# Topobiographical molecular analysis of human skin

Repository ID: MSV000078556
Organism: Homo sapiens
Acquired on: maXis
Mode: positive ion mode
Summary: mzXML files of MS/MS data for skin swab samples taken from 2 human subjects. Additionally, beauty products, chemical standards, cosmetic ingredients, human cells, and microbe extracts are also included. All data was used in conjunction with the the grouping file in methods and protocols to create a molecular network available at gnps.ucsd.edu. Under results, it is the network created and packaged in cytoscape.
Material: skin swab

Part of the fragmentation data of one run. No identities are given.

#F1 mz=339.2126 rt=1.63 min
110.067 6
163.071 5
181.083 98
182.084 10
183.098 12
184.097 5
186.118 5
187.082 5
246.056 5
284.806 5
300.072 5
301.137 5
301.202 5
305.146 6
313.067 6
321.114 5
323.134 5
337.106 100

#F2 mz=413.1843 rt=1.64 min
105.035 100
129.104 52
130.109 52
130.999 50
184.110 61
214.170 52
224.983 59
225.118 64
226.120 73
235.054 57
269.981 50
299.693 68
316.086 50
322.713 52
335.102 50
337.114 52
343.077 59
387.695 50

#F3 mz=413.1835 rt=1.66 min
95.058 90
105.034 68
168.994 81
181.083 77
185.039 87
204.989 74
239.089 71
251.012 81
253.103 81
254.112 74
299.060 84
329.131 77
334.089 84
343.025 68
352.162 84
391.273 71
394.233 87
411.123 100

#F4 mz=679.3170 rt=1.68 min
155.015 12
197.076 7
202.019 8
231.086 7
337.105 70
338.111 19
339.105 10
339.187 7
345.098 7
349.983 7
356.819 7
365.135 100
366.140 12
381.095 7
384.109 8
409.913 7
517.666 7
656.284 9

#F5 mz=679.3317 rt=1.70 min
105.032 6
172.039 5
181.080 6
186.107 7
196.025 5
249.100 5
298.994 6
299.152 5
337.105 67
338.108 9
365.136 100
366.139 26
459.315 6
498.103 5
534.687 7
554.658 7
565.694 7
677.723 5

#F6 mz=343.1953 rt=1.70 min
92.060 7
105.034 39
106.037 13
110.072 6
149.058 13
154.024 7
162.883 7
162.964 8
163.076 100
164.079 19
183.064 6
183.100 17
184.102 6
199.093 8
215.978 7
309.202 6
318.018 7
332.135 6

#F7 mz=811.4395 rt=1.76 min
110.070 100
111.075 17
127.087 15
167.079 16
171.073 22
183.113 56
190.113 17
218.110 15
221.099 34
222.090 22
239.116 36
244.117 15
249.098 23
258.102 28
295.112 21
381.179 21
412.093 16
508.253 18

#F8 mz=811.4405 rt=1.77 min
110.071 100
150.059 12
167.093 18
183.052 14
211.122 13
221.099 18
258.102 13
267.101 16
270.161 12
298.137 14
299.156 18
359.129 12
363.167 12
413.178 17
471.009 13
552.278 12
697.052 14
737.557 14

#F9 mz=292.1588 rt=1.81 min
105.037 8
130.066 29
132.083 11
136.072 9
139.053 7
144.104 14
145.103 7
146.059 11
187.093 10
188.071 85
189.066 11
205.095 100
206.097 19
211.053 8
245.090 13
246.123 18
247.123 18
274.120 21

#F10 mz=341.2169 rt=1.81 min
103.057 8
105.034 56
106.039 9
110.070 8
149.065 8
156.079 27
157.081 8
158.122 8
163.074 100
164.078 18
178.037 9
188.993 10
192.078 9
226.153 9
237.098 10
327.704 8
332.215 9
339.103 19

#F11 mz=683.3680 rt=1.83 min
110.072 62
113.071 35
115.086 35
143.055 36
183.108 60
285.120 40
298.141 47
337.106 36
338.104 46
365.133 100
366.141 47
536.238 36
571.721 42
579.769 37
607.081 40
612.609 36
617.946 46
658.278 50

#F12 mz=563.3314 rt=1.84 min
163.117 5
172.107 5
196.108 4
239.110 7
249.158 100
250.163 21
255.150 5
261.040 4
267.101 4
273.117 4
283.134 4
337.102 20
338.113 4
365.136 13
369.066 4
455.102 4
493.199 4
541.736 5

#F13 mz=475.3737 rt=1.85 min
112.090 6
117.061 6
136.079 6
140.074 5
141.102 7
147.045 6
183.103 6
231.023 6
233.034 6
249.156 100
250.159 11
253.026 6
269.080 6
277.140 6
307.076 6
446.708 6
455.221 7
468.897 6

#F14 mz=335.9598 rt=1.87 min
84.081 44
105.038 48
127.042 100
134.085 52
149.057 61
165.080 46
181.083 54
193.102 69
254.093 48
258.067 48
259.020 50
270.144 72
288.107 52
311.058 81
328.680 50
331.147 56
331.925 50
334.096 87

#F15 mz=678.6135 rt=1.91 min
173.090 5
188.076 5
228.107 5
262.113 5
337.104 61
338.107 18
339.106 6
339.142 5
365.134 100
366.139 15
423.186 5
490.148 5
501.571 5
564.734 6
577.880 5
601.242 5
603.988 5
675.551 5

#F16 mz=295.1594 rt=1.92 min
103.055 13
120.080 69
121.084 7
130.049 8
149.060 9
155.087 4
166.086 100
167.090 22
186.092 8
232.096 16
245.975 4
257.247 7
275.260 4
278.100 40
279.107 4
293.108 8

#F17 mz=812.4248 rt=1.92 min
110.072 100
116.076 11
161.095 14
189.040 11
194.091 11
195.084 11
211.109 16
221.105 16
236.893 10
239.109 24
245.081 13
250.128 11
263.113 16
264.112 10
298.143 18
460.236 16
712.333 11
812.434 10

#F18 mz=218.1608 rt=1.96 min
99.042 13
105.032 7
107.084 6
115.052 4
123.080 6
150.986 5
155.107 11
165.090 12
167.104 5
170.050 4
172.084 5
183.102 100
184.106 26
195.049 4
197.056 5
200.127 5
201.115 6
216.101 5

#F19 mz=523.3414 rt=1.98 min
110.072 47
116.071 36
129.103 47
151.041 47
226.156 100
267.120 35
291.090 49
301.092 28
303.085 50
304.088 40
337.108 55
341.054 34
365.151 54
408.218 39
435.114 47
502.992 28
513.256 30
521.242 33

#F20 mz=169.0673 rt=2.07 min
93.034 6
109.029 21
111.008 11
125.060 14
126.031 14
141.055 100
142.058 14
151.041 7

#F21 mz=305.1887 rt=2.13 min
94.043 8
98.126 5
119.088 5
120.081 5
122.036 14
123.042 12
129.106 9
137.060 100
138.063 20
139.071 5
144.076 7
155.030 6
173.061 8
187.071 7
273.114 7
299.108 7
300.178 7
303.172 7

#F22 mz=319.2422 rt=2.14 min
171.099 100
172.102 15

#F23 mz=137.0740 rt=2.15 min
85.026 24
91.053 48
94.040 38
103.039 23
107.045 26
109.064 29
112.046 27
121.051 59
121.068 27
122.037 100
123.041 23
129.021 23

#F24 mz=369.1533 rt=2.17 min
110.069 73
121.081 35
154.066 50
171.100 69
177.088 35
181.090 45
184.075 35
185.088 40
187.087 45
203.057 37
205.145 39
223.096 100
252.094 39
266.046 37
305.100 37
326.071 39
367.146 55
367.204 44

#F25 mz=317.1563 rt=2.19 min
105.035 21
149.060 100
150.066 11
159.113 11
170.058 8
171.099 63
197.083 10
198.092 10
205.046 10
221.081 10
233.046 8
250.084 8
251.087 19
259.127 11
263.093 27
264.095 9
281.101 12
317.156 10

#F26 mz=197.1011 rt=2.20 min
91.055 6
108.020 10
125.059 23
126.063 5
149.059 9
151.039 100
151.076 6
152.044 12
179.070 60
180.073 7
181.123 5

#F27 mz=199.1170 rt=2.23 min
79.966 7
87.877 7
92.054 7
95.049 29
97.030 7
99.044 11
115.052 12
121.068 12
135.078 31
137.099 7
139.076 10
151.041 28
153.091 15
155.057 9
163.075 31
164.081 16
181.084 100
182.089 17

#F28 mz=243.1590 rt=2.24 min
120.081 6
123.045 7
123.081 10
129.067 19
130.067 9
132.102 58
133.104 8
135.077 7
141.098 6
153.094 10
155.091 6
169.131 7
195.104 8
197.128 100
198.132 20
222.099 7
225.048 8
241.139 9

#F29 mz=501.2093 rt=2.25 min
97.968 14
98.974 12
127.040 14
133.049 12
153.054 30
154.056 15
170.055 13
185.079 26
186.081 14
243.144 18
351.100 29
406.107 13
432.127 15
453.130 16
498.146 100
498.653 63
499.149 12
499.656 22

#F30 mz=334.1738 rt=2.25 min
105.034 25
111.056 9
123.116 9
137.060 14
144.063 9
146.055 13
149.059 100
150.060 14
169.048 13
185.076 15
188.070 20
193.088 18
195.074 11
205.099 10
223.102 12
271.108 10
273.113 13
285.078 10
